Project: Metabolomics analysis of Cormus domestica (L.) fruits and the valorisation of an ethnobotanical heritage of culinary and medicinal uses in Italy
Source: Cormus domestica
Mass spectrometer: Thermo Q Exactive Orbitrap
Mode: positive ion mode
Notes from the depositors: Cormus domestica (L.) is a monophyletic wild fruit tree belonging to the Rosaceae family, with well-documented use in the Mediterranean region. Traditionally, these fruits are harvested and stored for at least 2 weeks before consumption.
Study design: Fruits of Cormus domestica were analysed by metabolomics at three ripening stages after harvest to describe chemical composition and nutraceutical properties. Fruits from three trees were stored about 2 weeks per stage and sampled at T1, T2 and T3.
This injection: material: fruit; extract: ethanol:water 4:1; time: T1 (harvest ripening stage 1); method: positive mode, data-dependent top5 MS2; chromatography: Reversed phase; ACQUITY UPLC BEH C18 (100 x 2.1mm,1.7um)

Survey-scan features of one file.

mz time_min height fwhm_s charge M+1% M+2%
293.1358 4.84 1.4e6 8 1 15 -
371.1675 4.84 8.4e5 5 - - -
183.0624 4.84 8.4e5 6 - - -
291.1202 4.84 7.8e5 4 - - -
272.1491 4.84 7.1e5 3 - - -
133.0647 4.84 6.2e5 6 - - -
196.0028 4.85 2.5e6 200 - - -
136.9895 4.85 2.2e6 200 - - -
252.0865 4.85 1.3e6 3 - - -
274.0685 4.85 6.6e5 3 - - -
125.0960 4.87 2.1e6 4 - - -
227.0887 4.87 2.0e6 3 - - -
193.0863 4.87 1.4e6 5 - - -
230.1749 4.87 1.4e6 4 - - -
283.2824 4.87 6.4e5 134 - - -
139.0753 4.88 4.4e6 5 1 9 -
211.1332 4.88 3.7e6 4 - - -
111.0804 4.88 3.2e6 5 - - -
285.1308 4.88 3.1e6 5 1 12 -
167.1066 4.88 2.7e6 5 1 11 -
279.1203 4.88 2.7e6 4 - - -
274.2012 4.88 2.2e6 4 - - -
297.1309 4.88 1.9e6 11 - - -
244.1543 4.88 1.9e6 4 - - -
246.1699 4.88 1.8e6 4 - - -
409.1104 4.88 1.7e6 3 - - -
163.0388 4.88 1.3e6 4 - - -
383.1335 4.88 1.2e6 3 - - -
405.1155 4.88 1.1e6 3 - - -
404.1550 4.88 1.1e6 3 - - -
167.0704 4.88 9.3e5 8 - - -
281.1359 4.88 8.5e5 31 - - -
229.1435 4.88 8.4e5 4 - - -
147.1167 4.88 8.3e5 4 - - -
193.1224 4.88 6.8e5 4 - - -
255.0838 4.88 6.2e5 4 - - -
199.0963 4.88 6.0e5 7 - - -
223.0939 4.89 3.6e6 5 1 10 -
305.0656 4.89 1.3e6 3 - - -
229.0858 4.89 9.6e5 5 - - -
